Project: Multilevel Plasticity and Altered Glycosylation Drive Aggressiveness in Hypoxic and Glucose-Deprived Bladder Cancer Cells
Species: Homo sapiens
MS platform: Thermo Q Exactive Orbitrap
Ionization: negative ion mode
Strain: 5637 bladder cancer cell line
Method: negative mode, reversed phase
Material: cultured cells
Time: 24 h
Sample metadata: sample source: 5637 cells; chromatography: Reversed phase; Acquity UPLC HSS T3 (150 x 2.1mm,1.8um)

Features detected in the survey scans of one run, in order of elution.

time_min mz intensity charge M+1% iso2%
9.84 182.997 9.2e4 - - -
9.91 277.218 4.7e5 1 21 -
9.91 531.334 1.6e5 - - -
9.93 165.040 2.8e5 - - -
9.93 223.029 1.7e5 - - -
9.93 240.059 8.6e4 - - -
9.96 334.225 5.2e4 - - -
9.96 455.225 4.7e4 - - -
9.98 183.003 1.8e5 - - -
9.98 112.991 1.8e5 - - -
9.98 295.190 1.6e5 - - -
9.98 312.180 1.6e5 - - -
9.98 323.191 1.2e5 - - -
9.98 146.975 7.6e4 - - -
10.00 281.249 6.1e4 - - -
10.02 125.899 5.3e4 - - -
10.05 285.244 4.2e4 - - -
10.07 128.996 2.3e5 - - -
10.07 116.934 8.5e4 - - -
10.07 746.556 6.6e4 - - -
10.07 146.020 6.2e4 - - -
10.07 294.983 6.2e4 - - -
10.07 256.237 5.3e4 - - -
10.07 833.610 4.2e4 - - -
10.07 320.060 4.1e4 - - -
10.09 134.884 2.5e5 - - -
10.09 134.903 2.5e5 - - -
10.09 134.886 1.8e5 - - -
10.09 134.888 1.1e5 - - -
10.09 115.927 4.3e4 - - -
10.11 395.221 2.8e5 - - -
10.11 412.212 2.6e5 - - -
10.11 160.935 2.1e5 - - -
10.11 511.230 2.0e5 - - -
10.11 182.976 1.9e5 - - -
10.11 112.978 1.8e5 - - -
10.11 516.403 1.8e5 - - -
10.11 134.904 1.7e5 - - -
10.11 183.004 1.4e5 - - -
10.11 423.222 1.3e5 - - -
10.11 112.992 1.3e5 - - -
10.11 182.997 8.7e4 - - -
10.11 136.882 8.6e4 - - -
10.11 136.901 5.8e4 - - -
10.11 146.977 5.0e4 - - -
10.11 218.104 4.9e4 - - -
10.11 115.913 4.5e4 - - -
10.14 116.935 5.3e4 - - -
10.16 183.054 4.2e4 - - -
10.18 125.899 6.6e4 - - -
10.20 254.221 4.1e5 - - -
10.20 297.244 2.9e5 1 21 -
10.20 117.020 1.4e5 - - -
10.20 338.196 7.9e4 - - -
10.20 349.206 7.3e4 - - -
10.20 321.206 7.1e4 - - -
10.23 403.265 4.8e4 - - -
10.25 365.248 3.4e5 - - -
10.27 762.541 6.1e4 - - -
10.29 339.210 3.8e5 - - -
10.29 487.230 3.3e5 - - -
10.29 671.270 3.3e5 - - -
10.29 371.221 1.7e5 - - -
10.29 150.067 1.4e5 - - -
10.29 230.140 1.4e5 - - -
10.29 199.014 6.8e4 - - -
10.29 437.215 5.6e4 - - -
10.29 443.278 5.1e4 - - -
10.29 285.009 5.0e4 - - -
10.32 257.998 3.7e5 1 9 -
10.32 136.898 1.1e5 - - -
10.32 182.981 9.5e4 - - -
10.32 134.035 4.7e4 - - -
10.32 823.576 4.5e4 - - -
10.32 134.876 4.1e4 - - -
10.34 225.036 2.5e5 - - -
10.36 235.996 1.3e5 - - -
10.36 348.975 4.5e4 - - -
10.38 172.002 7.3e4 - - -
10.41 182.997 8.0e4 - - -
10.41 178.994 4.5e4 - - -
10.43 530.419 4.6e5 - - -
10.43 134.890 1.2e5 - - -
10.43 307.995 9.6e4 - - -
10.43 125.899 8.1e4 - - -
10.43 116.933 6.0e4 - - -
10.43 501.946 4.4e4 - - -
10.45 401.292 1.5e5 - - -
10.45 134.898 1.2e5 - - -
10.45 127.025 7.5e4 - - -
10.45 299.198 7.4e4 - - -
10.45 161.058 5.2e4 - - -
10.45 362.194 4.6e4 - - -
10.47 291.234 2.5e5 - - -
10.49 241.218 4.1e5 1 16 -
10.52 183.004 8.9e4 - - -
10.52 499.949 5.3e4 - - -
10.52 115.923 4.2e4 - - -
10.56 366.986 1.2e5 - - -
10.56 273.021 8.8e4 - - -
10.56 285.244 5.7e4 - - -
10.56 268.006 5.4e4 - - -
10.58 299.260 9.2e4 - - -
10.58 347.013 7.1e4 - - -
10.63 329.250 4.7e5 1 25 -
10.63 401.292 3.7e5 - - -
10.63 391.263 2.7e5 - - -
10.63 134.884 1.7e5 - - -
10.63 145.995 7.7e4 - - -
10.65 186.906 5.4e4 - - -
10.67 267.234 4.6e5 1 19 -
10.67 134.903 2.8e5 - - -
10.67 551.331 2.1e5 - - -
10.67 115.926 5.6e4 - - -
10.67 161.884 4.6e4 - - -
10.70 734.537 2.9e5 1 40 43
10.70 355.265 2.6e5 - - -
10.70 744.566 1.1e5 1 44 -
10.70 146.016 7.5e4 - - -
10.70 225.796 4.3e4 - - -
10.70 118.019 4.2e4 - - -
10.72 112.978 2.7e5 - - -
10.72 112.992 2.6e5 - - -
10.72 146.976 8.1e4 - - -
10.72 149.010 5.1e4 - - -
10.72 161.901 4.4e4 - - -
10.72 247.989 4.1e4 - - -
10.74 242.177 2.4e5 - - -
10.74 125.899 1.2e5 - - -
10.74 146.955 1.1e5 - - -
10.74 136.882 1.1e5 - - -
10.74 118.007 9.7e4 - - -
10.74 182.974 7.7e4 - - -
10.74 134.911 5.3e4 - - -
10.74 134.855 4.9e4 - - -
10.74 132.858 4.3e4 - - -
10.76 142.923 4.5e5 - - -
10.76 136.901 8.1e4 - - -
10.79 116.920 5.5e5 - - -
10.79 134.902 2.9e5 - - -
10.79 112.977 2.8e5 - - -
10.79 112.991 2.7e5 - - -
10.79 146.019 2.0e5 - - -
10.79 116.934 1.3e5 - - -
10.79 146.974 9.5e4 - - -
10.79 141.932 8.1e4 - - -
10.79 115.927 7.9e4 - - -
10.79 125.936 5.8e4 - - -
10.79 145.001 5.2e4 - - -
10.79 146.959 4.4e4 - - -
10.79 161.925 4.2e4 - - -
10.81 604.366 5.2e5 1 35 -
10.81 248.993 6.0e4 - - -
10.83 227.974 3.0e5 - - -
10.83 146.021 2.1e5 - - -
10.85 142.923 6.0e5 - - -
10.85 265.037 5.8e5 - - -
10.85 265.104 4.6e5 - - -
10.85 265.198 4.0e5 - - -
10.85 96.958 3.7e5 - - -
10.85 115.913 8.4e4 - - -
10.87 402.219 5.2e5 1 20 -
10.87 531.304 4.8e5 1 26 -
10.87 134.885 3.2e5 - - -
10.87 112.978 2.7e5 - - -
10.87 116.935 1.3e5 - - -
10.87 241.820 1.3e5 - - -
10.87 334.153 1.2e5 - - -
10.87 178.815 1.1e5 - - -
10.87 141.913 9.6e4 - - -
10.87 221.801 9.2e4 - - -
10.87 248.951 7.5e4 - - -
10.87 1024.726 7.5e4 - - -
10.87 125.920 7.2e4 - - -
10.87 389.187 6.4e4 - - -
10.87 301.095 6.0e4 - - -
10.87 267.092 5.9e4 - - -
10.89 449.145 3.9e5 1 16 -
10.89 79.956 3.8e5 - - -
10.89 242.177 2.4e5 - - -
10.89 553.286 2.3e5 - - -
10.89 95.951 2.3e5 - - -
10.89 266.137 2.1e5 - - -
10.89 346.873 1.9e5 - - -
10.89 79.954 1.1e5 - - -
10.89 996.696 9.3e4 - - -
10.89 371.092 8.4e4 - - -
10.89 297.985 5.8e4 - - -
10.91 163.908 2.5e5 - - -
10.91 243.900 2.1e5 - - -
10.91 366.100 1.7e5 - - -
10.91 348.870 1.6e5 - - -
10.91 125.899 1.5e5 - - -
10.91 323.107 6.6e4 - - -
10.91 224.804 6.2e4 - - -
10.94 265.269 2.5e5 - - -
10.94 544.330 1.6e5 - - -
10.94 245.895 9.0e4 - - -
10.96 179.883 4.1e4 - - -
10.98 151.006 7.9e4 - - -
10.98 598.519 7.6e4 - - -
10.98 182.985 7.5e4 - - -
10.98 245.979 5.6e4 - - -
11.00 144.923 5.6e5 - - -
11.00 162.913 4.9e5 1 9 -
11.00 235.989 4.5e5 - - -
11.00 511.475 3.0e5 - - -
11.00 220.963 2.5e5 - - -
11.00 159.919 2.4e5 - - -
11.00 151.026 2.2e5 - - -
11.00 194.856 1.4e5 - - -
11.00 351.222 1.4e5 - - -
11.00 160.973 1.2e5 - - -
11.00 98.615 7.7e4 - - -
11.00 155.021 7.2e4 - - -
11.00 130.943 5.9e4 - - -
11.00 299.198 5.3e4 - - -
11.02 100.933 5.5e5 - - -
11.02 132.923 3.2e5 - - -
11.02 301.239 2.5e5 - - -
11.02 138.889 2.4e5 - - -
11.02 117.918 1.8e5 - - -
11.02 156.980 1.7e5 - - -
11.02 246.988 1.4e5 1 26 -
11.02 216.854 1.4e5 - - -
11.02 340.212 1.3e5 - - -
11.02 163.911 1.3e5 - - -
11.02 355.159 1.2e5 - - -
11.02 196.853 1.0e5 - - -
11.02 439.230 8.1e4 - - -
11.02 200.859 7.1e4 - - -
11.02 248.016 6.8e4 - - -
11.02 101.933 6.2e4 - - -
11.02 167.002 6.1e4 - - -
11.04 113.925 2.8e5 - - -
11.04 262.010 8.7e4 - - -
11.04 134.851 8.0e4 - - -
11.04 134.910 7.5e4 - - -
11.04 145.991 5.6e4 - - -
11.04 252.995 4.6e4 - - -
11.04 160.979 4.1e4 - - -
11.07 145.923 5.9e4 - - -
11.07 293.141 5.4e4 - - -
11.07 153.022 4.4e4 - - -
11.09 114.933 5.2e5 - - -
11.09 118.926 2.9e5 - - -
11.09 134.898 1.5e5 - - -
11.09 115.922 8.5e4 - - -
11.09 127.947 5.1e4 - - -
11.09 747.521 4.7e4 - - -
11.09 280.984 4.6e4 - - -
11.09 197.012 4.5e4 - - -
11.09 95.916 4.4e4 - - -
11.11 191.989 2.0e5 - - -
11.11 165.935 8.7e4 - - -
11.11 112.953 7.2e4 - - -
11.11 279.165 5.7e4 - - -
11.11 195.070 4.8e4 - - -
11.13 134.853 8.9e4 - - -
11.13 200.012 5.4e4 - - -
11.13 212.911 4.5e4 - - -
11.15 202.952 7.0e4 - - -
11.15 117.924 5.7e4 - - -
11.15 122.035 4.4e4 - - -
11.15 118.899 4.4e4 - - -
11.17 317.226 2.8e5 - - -
11.17 327.255 2.6e5 - - -
11.17 134.903 2.5e5 - - -
11.17 299.260 2.0e5 - - -
11.17 124.983 6.9e4 - - -
11.17 203.819 6.7e4 - - -
11.17 323.154 5.3e4 - - -
11.17 362.256 4.9e4 - - -
11.20 200.955 1.5e5 - - -
11.20 132.031 1.4e5 - - -
11.20 201.906 1.0e5 - - -
11.20 101.001 5.2e4 - - -
11.20 146.971 5.1e4 - - -
11.20 762.542 5.0e4 - - -
11.20 185.058 4.3e4 - - -
11.22 113.017 8.2e4 - - -
11.22 136.886 5.0e4 - - -
11.24 764.558 2.3e5 - - -
11.24 118.023 1.2e5 - - -
11.24 141.917 7.4e4 - - -
11.24 128.996 7.4e4 - - -
11.24 116.923 6.7e4 - - -
11.24 115.927 6.3e4 - - -
11.24 173.895 4.8e4 - - -
11.26 167.931 4.1e5 - - -
11.26 113.988 3.6e5 - - -
11.26 84.950 3.5e5 - - -
11.26 134.886 2.6e5 - - -
11.26 165.905 1.4e5 - - -
11.26 169.928 1.3e5 - - -
11.26 212.979 4.3e4 - - -
11.28 767.522 2.4e5 1 58 -
11.28 112.981 1.4e5 - - -
11.28 116.923 7.8e4 - - -
11.28 110.007 7.4e4 - - -
11.28 175.981 5.1e4 - - -
11.30 393.279 5.8e5 - - -
11.30 403.308 3.5e5 - - -
11.30 395.275 1.8e5 - - -
11.30 125.899 1.7e5 - - -
11.30 125.935 8.6e4 - - -
11.30 172.026 6.1e4 - - -
11.30 200.033 5.3e4 - - -
11.30 134.035 4.8e4 - - -
11.33 766.519 2.2e5 - - -
11.33 248.968 1.8e5 - - -
11.33 791.522 1.5e5 - - -
11.33 118.010 1.2e5 - - -
11.33 116.935 1.2e5 - - -
11.33 145.963 1.0e5 - - -
11.33 110.975 8.6e4 - - -
11.33 114.989 8.6e4 - - -
11.33 765.506 7.2e4 - - -
11.33 747.520 6.2e4 - - -
11.33 164.986 4.9e4 - - -
11.33 170.996 4.8e4 - - -
11.35 112.978 2.5e5 - - -
11.35 134.884 2.5e5 - - -
11.35 129.991 1.7e5 - - -
11.35 112.989 1.5e5 - - -
11.35 141.913 1.5e5 - - -
11.35 136.900 1.3e5 - - -
11.35 146.955 9.6e4 - - -
11.35 136.991 9.3e4 - - -
11.35 136.882 9.0e4 - - -
11.35 203.846 7.6e4 - - -
11.35 321.211 6.8e4 - - -
11.35 115.913 6.6e4 - - -
11.35 485.284 6.1e4 - - -
11.35 162.902 6.0e4 - - -
11.35 144.981 6.0e4 - - -
11.35 185.033 5.1e4 - - -
11.35 180.981 5.0e4 - - -
11.35 93.020 4.8e4 - - -
11.35 740.502 4.6e4 - - -
11.37 162.939 2.1e5 - - -
11.37 118.008 1.8e5 - - -
11.37 848.588 1.3e5 - - -
11.37 125.920 1.1e5 - - -
11.37 321.175 1.1e5 - - -
11.37 277.185 9.9e4 - - -
11.37 145.026 8.6e4 - - -
11.37 165.019 8.3e4 - - -
11.37 174.042 8.1e4 - - -
11.37 248.992 7.5e4 - - -
11.37 110.006 7.5e4 - - -
11.37 728.534 7.4e4 - - -
11.37 146.959 6.2e4 - - -
11.37 152.002 6.0e4 - - -
11.37 146.987 5.3e4 - - -
11.37 282.063 5.2e4 - - -
11.37 208.038 4.9e4 - - -
11.37 134.046 4.2e4 - - -
11.39 146.021 3.3e5 - - -
11.39 307.265 3.0e5 1 26 -
11.39 112.992 2.5e5 - - -
11.39 327.255 1.8e5 - - -
11.39 275.170 1.6e5 - - -
11.39 145.995 1.5e5 - - -
11.39 194.988 8.1e4 - - -
11.39 128.996 7.5e4 - - -
11.39 112.014 5.0e4 - - -
11.41 112.991 2.8e5 - - -
11.41 146.002 1.9e5 - - -
11.41 112.979 1.8e5 - - -
11.41 248.950 1.3e5 - - -
11.41 253.076 9.1e4 - - -
11.41 137.966 8.5e4 - - -
11.41 145.001 7.9e4 - - -
11.41 114.925 7.7e4 - - -
11.41 207.988 7.6e4 - - -
11.43 146.000 5.0e5 - - -
11.43 146.020 3.8e5 - - -
11.43 84.990 2.2e5 - - -
11.43 134.902 2.0e5 - - -
11.43 118.022 1.8e5 - - -
11.43 147.031 1.3e5 - - -
11.43 80.916 6.9e4 - - -
11.43 78.918 6.7e4 - - -
11.43 147.962 6.5e4 - - -
11.43 255.837 5.6e4 - - -
11.46 118.011 1.2e5 - - -
11.46 128.996 8.5e4 - - -
11.46 179.883 7.3e4 - - -
11.46 178.977 7.1e4 - - -
11.46 168.981 4.4e4 - - -
11.48 161.021 8.1e4 - - -
11.50 112.987 2.3e5 - - -
11.50 171.102 5.9e4 - - -
11.52 248.963 1.4e5 - - -
11.52 188.913 5.7e4 - - -
11.52 108.990 4.8e4 - - -
11.54 821.569 6.0e5 - - -
11.54 226.998 5.5e5 - - -
11.54 847.585 2.6e5 - - -
